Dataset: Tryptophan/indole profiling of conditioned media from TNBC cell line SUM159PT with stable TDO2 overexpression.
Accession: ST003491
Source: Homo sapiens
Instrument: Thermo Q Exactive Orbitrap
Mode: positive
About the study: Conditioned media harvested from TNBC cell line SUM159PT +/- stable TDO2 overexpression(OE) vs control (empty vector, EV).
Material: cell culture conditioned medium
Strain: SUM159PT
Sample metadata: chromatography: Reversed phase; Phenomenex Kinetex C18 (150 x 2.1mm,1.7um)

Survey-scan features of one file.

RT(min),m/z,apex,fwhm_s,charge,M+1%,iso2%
4.29,360.904,4.2e4,17,-,-,-
4.29,157.086,3.2e4,5,-,-,-
4.29,213.435,2.0e4,2,-,-,-
4.30,78.999,4.0e4,12,-,-,-
4.30,151.075,2.8e4,2,-,-,-
4.30,357.952,2.6e4,2,-,-,-
4.30,118.065,2.4e4,5,-,-,-
4.30,91.524,2.2e4,3,-,-,-
4.30,91.542,2.7e4,3,-,-,-
4.30,209.153,2.0e4,2,-,-,-
4.31,295.896,3.0e4,22,-,-,-
4.31,169.006,2.6e4,1,-,-,-
4.31,196.993,2.0e4,4,-,-,-
4.32,112.520,8.9e4,7,-,-,-
4.32,73.532,7.0e4,8,-,-,-
4.32,155.001,2.3e4,2,-,-,-
4.32,100.510,4.4e5,38,-,-,-
4.32,68.993,3.0e5,9,-,-,-
4.32,170.985,2.1e5,14,-,-,-
4.32,113.968,9.0e4,9,-,-,-
4.32,126.102,8.8e4,9,-,-,-
4.32,100.014,8.8e4,24,-,-,-
4.32,113.960,7.7e4,3,-,-,-
4.32,94.547,7.7e4,7,-,-,-
4.32,146.961,7.1e4,39,-,-,-
4.32,128.118,4.4e4,7,-,-,-
4.32,234.947,4.3e4,17,-,-,-
4.32,105.016,3.9e4,5,-,-,-
4.32,135.970,3.5e4,11,-,-,-
4.32,158.968,3.3e4,8,-,-,-
4.32,191.001,3.3e4,5,-,-,-
4.32,142.991,3.2e4,7,-,-,-
4.32,116.962,3.1e4,8,-,-,-
4.32,113.107,2.9e4,5,-,-,-
4.32,324.216,2.6e4,5,-,-,-
4.32,174.034,2.6e4,4,-,-,-
4.32,184.485,2.5e4,5,-,-,-
4.32,97.040,2.5e4,2,-,-,-
4.32,125.972,2.5e4,4,-,-,-
4.32,137.096,2.5e4,2,-,-,-
